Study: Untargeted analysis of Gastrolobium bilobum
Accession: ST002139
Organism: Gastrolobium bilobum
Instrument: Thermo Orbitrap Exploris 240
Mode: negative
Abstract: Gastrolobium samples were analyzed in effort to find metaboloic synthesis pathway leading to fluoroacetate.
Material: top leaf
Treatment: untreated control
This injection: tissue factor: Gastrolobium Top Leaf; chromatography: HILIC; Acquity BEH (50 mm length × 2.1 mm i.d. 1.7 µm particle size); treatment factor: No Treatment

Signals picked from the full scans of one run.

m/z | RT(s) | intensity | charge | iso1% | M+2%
290.9809 | 153 | 8.1e4 | - | - | -
472.8336 | 153 | 6.7e4 | - | - | -
96.0203 | 153 | 5.9e4 | - | - | -
321.8991 | 153 | 5.6e4 | - | - | -
386.8413 | 154 | 2.1e5 | - | - | -
82.9719 | 154 | 7.0e4 | - | - | -
108.9356 | 154 | 6.9e4 | - | - | -
75.0087 | 154 | 2.3e5 | - | - | -
259.0436 | 154 | 5.7e4 | - | - | -
204.0855 | 154 | 7.2e4 | - | - | -
337.8608 | 154 | 6.3e4 | - | - | -
229.0059 | 154 | 7.6e4 | - | - | -
326.8301 | 154 | 2.2e5 | - | - | -
191.9322 | 154 | 7.8e4 | - | - | -
100.9051 | 155 | 1.0e5 | - | - | -
162.8934 | 155 | 7.8e4 | - | - | -
182.8967 | 155 | 3.0e5 | - | - | -
288.9365 | 155 | 1.3e5 | - | - | -
178.9044 | 155 | 6.3e4 | - | - | -
182.9803 | 155 | 1.8e5 | - | - | -
136.9098 | 155 | 2.9e5 | - | - | -
182.9746 | 155 | 6.6e4 | - | - | -
174.8650 | 155 | 7.0e4 | - | - | -
534.8042 | 155 | 6.9e4 | - | - | -
182.9990 | 156 | 1.9e5 | - | - | -
182.9845 | 156 | 4.6e5 | - | - | -
318.8909 | 156 | 6.0e4 | - | - | -
142.8967 | 156 | 1.1e5 | - | - | -
68.0016 | 157 | 1.2e5 | - | - | -
227.0539 | 157 | 6.1e4 | - | - | -
228.9821 | 157 | 5.9e4 | - | - | -
518.8315 | 157 | 9.0e4 | - | - | -
182.9734 | 157 | 6.1e4 | - | - | -
321.8890 | 157 | 5.3e4 | - | - | -
89.0244 | 157 | 6.5e5 | - | - | -
93.0206 | 157 | 1.5e5 | - | - | -
225.8973 | 157 | 8.9e4 | - | - | -
176.9603 | 157 | 5.3e4 | - | - | -
450.8443 | 157 | 1.7e5 | - | - | -
242.9435 | 158 | 2.5e5 | - | - | -
372.9015 | 158 | 1.5e5 | - | - | -
172.8679 | 158 | 3.6e5 | - | - | -
128.8781 | 158 | 9.7e4 | - | - | -
170.8708 | 158 | 4.9e5 | - | - | -
100.9050 | 158 | 8.3e4 | - | - | -
310.8577 | 158 | 5.8e4 | - | - | -
146.9614 | 158 | 1.4e5 | - | - | -
304.9147 | 158 | 4.3e5 | - | - | -
138.9069 | 159 | 1.1e5 | - | - | -
440.8886 | 159 | 5.5e4 | - | - | -
98.9068 | 159 | 2.4e5 | - | - | -
126.8810 | 159 | 1.5e5 | - | - | -
178.9490 | 160 | 1.1e5 | - | - | -
388.8739 | 160 | 2.0e5 | - | - | -
100.9050 | 160 | 8.5e4 | - | - | -
310.9310 | 160 | 6.8e4 | - | - | -
93.0079 | 160 | 4.9e5 | - | - | -
434.8712 | 160 | 1.1e5 | - | - | -
580.8017 | 160 | 6.0e4 | - | - | -
102.9488 | 160 | 1.3e5 | - | - | -
182.9747 | 161 | 5.9e4 | - | - | -
502.8587 | 161 | 6.7e4 | - | - | -
100.9049 | 161 | 6.0e4 | - | - | -
320.8864 | 162 | 5.3e5 | - | - | -
227.0606 | 162 | 5.3e4 | - | - | -
100.9047 | 162 | 7.5e4 | - | - | -
275.8798 | 162 | 5.9e4 | - | - | -
285.9085 | 162 | 8.8e4 | - | - | -
183.0025 | 162 | 7.4e4 | - | - | -
182.9983 | 163 | 1.7e5 | - | - | -
126.8810 | 163 | 1.1e5 | - | - | -
229.0078 | 163 | 8.5e4 | - | - | -
129.9758 | 163 | 7.0e4 | - | - | -
182.9803 | 164 | 1.6e5 | - | - | -
100.9050 | 164 | 8.5e4 | - | - | -
204.0854 | 165 | 6.0e4 | - | - | -
191.9320 | 165 | 6.1e4 | - | - | -
182.9733 | 166 | 5.9e4 | - | - | -
100.9051 | 166 | 7.6e4 | - | - | -
183.0033 | 167 | 7.0e4 | - | - | -
68.0016 | 167 | 1.2e5 | - | - | -
228.9821 | 167 | 7.1e4 | - | - | -
100.9049 | 167 | 5.9e4 | - | - | -
96.0203 | 167 | 5.4e4 | - | - | -
229.0089 | 168 | 9.9e4 | - | - | -
144.8944 | 168 | 6.0e4 | - | - | -
100.9050 | 168 | 6.8e4 | - | - | -
239.9030 | 169 | 6.4e4 | - | - | -
90.9998 | 169 | 3.3e5 | - | - | -
182.9978 | 169 | 1.9e5 | - | - | -
91.0239 | 169 | 5.4e4 | - | - | -
456.8613 | 169 | 7.2e4 | - | - | -
100.9048 | 169 | 5.9e4 | - | - | -
191.0198 | 170 | 1.5e5 | - | - | -
187.9418 | 170 | 6.0e4 | - | - | -
89.0244 | 171 | 6.6e5 | - | - | -
79.0176 | 171 | 5.2e4 | - | - | -
66.0098 | 172 | 1.1e5 | - | - | -
257.9550 | 172 | 6.1e4 | - | - | -
466.8165 | 172 | 1.1e5 | - | - | -
100.9050 | 172 | 9.0e4 | - | - | -
182.9747 | 173 | 6.7e4 | - | - | -
180.8620 | 173 | 5.8e4 | - | - | -
134.9880 | 174 | 5.6e4 | - | - | -
183.0033 | 174 | 6.3e4 | - | - | -
100.9050 | 174 | 6.0e4 | - | - | -
308.8637 | 175 | 9.6e4 | - | - | -
144.9433 | 175 | 7.8e4 | - | - | -
180.9783 | 175 | 5.4e4 | - | - | -
234.7615 | 175 | 5.1e4 | - | - | -
207.9311 | 175 | 5.6e4 | - | - | -
227.0581 | 175 | 7.5e4 | - | - | -
184.9504 | 175 | 8.9e4 | - | - | -
344.9790 | 175 | 6.1e4 | - | - | -
96.0203 | 175 | 5.4e4 | - | - | -
258.9593 | 176 | 7.0e4 | - | - | -
161.0456 | 176 | 5.4e4 | - | - | -
328.8270 | 176 | 9.6e4 | - | - | -
191.9321 | 176 | 8.7e4 | - | - | -
227.0544 | 176 | 7.8e4 | - | - | -
128.9749 | 176 | 6.8e4 | - | - | -
228.9606 | 176 | 2.8e5 | - | - | -
207.9762 | 176 | 1.6e5 | - | - | -
289.9367 | 176 | 1.5e5 | - | - | -
337.8610 | 176 | 9.0e4 | - | - | -
235.9261 | 176 | 2.5e5 | - | - | -
280.8873 | 176 | 5.7e4 | - | - | -
212.8817 | 177 | 5.7e4 | - | - | -
93.0079 | 177 | 5.5e5 | - | - | -
179.9813 | 177 | 8.1e4 | - | - | -
181.9768 | 177 | 1.4e5 | - | - | -
152.9786 | 177 | 2.9e5 | - | - | -
182.9778 | 177 | 2.3e5 | - | - | -
102.9488 | 177 | 1.5e5 | - | - | -
257.9552 | 177 | 1.3e5 | - | - | -
161.8845 | 177 | 6.0e4 | - | - | -
336.8588 | 177 | 5.9e5 | - | - | -
306.9376 | 177 | 2.4e5 | - | - | -
68.0016 | 177 | 1.6e5 | - | - | -
66.0098 | 177 | 1.1e5 | - | - | -
190.8882 | 177 | 5.2e4 | - | - | -
154.9742 | 177 | 5.5e5 | - | - | -
128.9596 | 177 | 5.6e4 | - | - | -
258.9513 | 177 | 1.3e5 | - | - | -
353.8488 | 178 | 8.4e4 | - | - | -
482.7890 | 178 | 6.9e4 | - | - | -
100.9050 | 178 | 7.5e4 | - | - | -
166.9937 | 178 | 1.6e5 | - | - | -
280.9383 | 178 | 1.3e5 | - | - | -
210.9497 | 178 | 9.3e4 | - | - | -
366.9845 | 178 | 1.1e5 | - | - | -
232.9522 | 178 | 8.7e4 | - | - | -
159.8868 | 178 | 8.5e4 | - | - | -
146.0347 | 178 | 7.0e4 | - | - | -
210.9836 | 178 | 1.2e5 | - | - | -
231.9552 | 178 | 8.0e4 | - | - | -
136.9837 | 178 | 5.5e4 | - | - | -
224.8034 | 178 | 8.6e4 | - | - | -
161.8846 | 179 | 6.2e4 | - | - | -
275.8797 | 179 | 5.6e4 | - | - | -
204.9565 | 179 | 2.5e5 | - | - | -
316.8011 | 179 | 6.5e4 | - | - | -
227.0582 | 179 | 9.4e4 | - | - | -
164.9285 | 179 | 5.6e4 | - | - | -
246.9877 | 179 | 5.3e4 | - | - | -
208.9770 | 179 | 6.8e4 | - | - | -
224.9087 | 179 | 1.5e5 | - | - | -
195.8946 | 179 | 5.1e4 | - | - | -
346.9784 | 180 | 2.3e5 | - | - | -
307.8560 | 180 | 6.7e4 | - | - | -
232.7639 | 180 | 7.7e4 | - | - | -
210.8841 | 180 | 7.4e4 | - | - | -
180.9682 | 180 | 5.4e4 | - | - | -
257.9564 | 180 | 7.5e4 | - | - | -
206.9663 | 180 | 5.3e4 | - | - | -
227.0540 | 181 | 6.7e4 | - | - | -
234.7615 | 181 | 6.1e4 | - | - | -
337.8608 | 181 | 5.7e4 | - | - | -
232.9319 | 181 | 5.5e4 | - | - | -
178.9575 | 181 | 5.4e4 | - | - | -
68.9960 | 181 | 2.2e5 | - | - | -
80.0016 | 181 | 5.8e4 | - | - | -
387.8417 | 181 | 5.6e4 | - | - | -
75.0087 | 182 | 2.3e5 | - | - | -
82.9719 | 182 | 5.2e4 | - | - | -
214.8799 | 182 | 1.4e5 | - | - | -
349.8672 | 182 | 6.4e4 | - | - | -
376.8125 | 182 | 6.3e4 | - | - | -
275.8797 | 182 | 5.8e4 | - | - | -
199.8868 | 182 | 2.0e5 | - | - | -
120.0315 | 182 | 1.9e5 | - | - | -
404.8462 | 182 | 1.1e5 | - | - | -
153.9000 | 182 | 9.9e4 | - | - | -
228.9792 | 182 | 1.2e5 | - | - | -
108.9356 | 182 | 5.7e4 | - | - | -
386.8413 | 183 | 2.2e5 | - | - | -
230.7664 | 183 | 5.2e4 | - | - | -
184.9928 | 183 | 1.5e5 | - | - | -
228.9821 | 183 | 7.5e4 | - | - | -
248.8871 | 183 | 7.3e4 | - | - | -
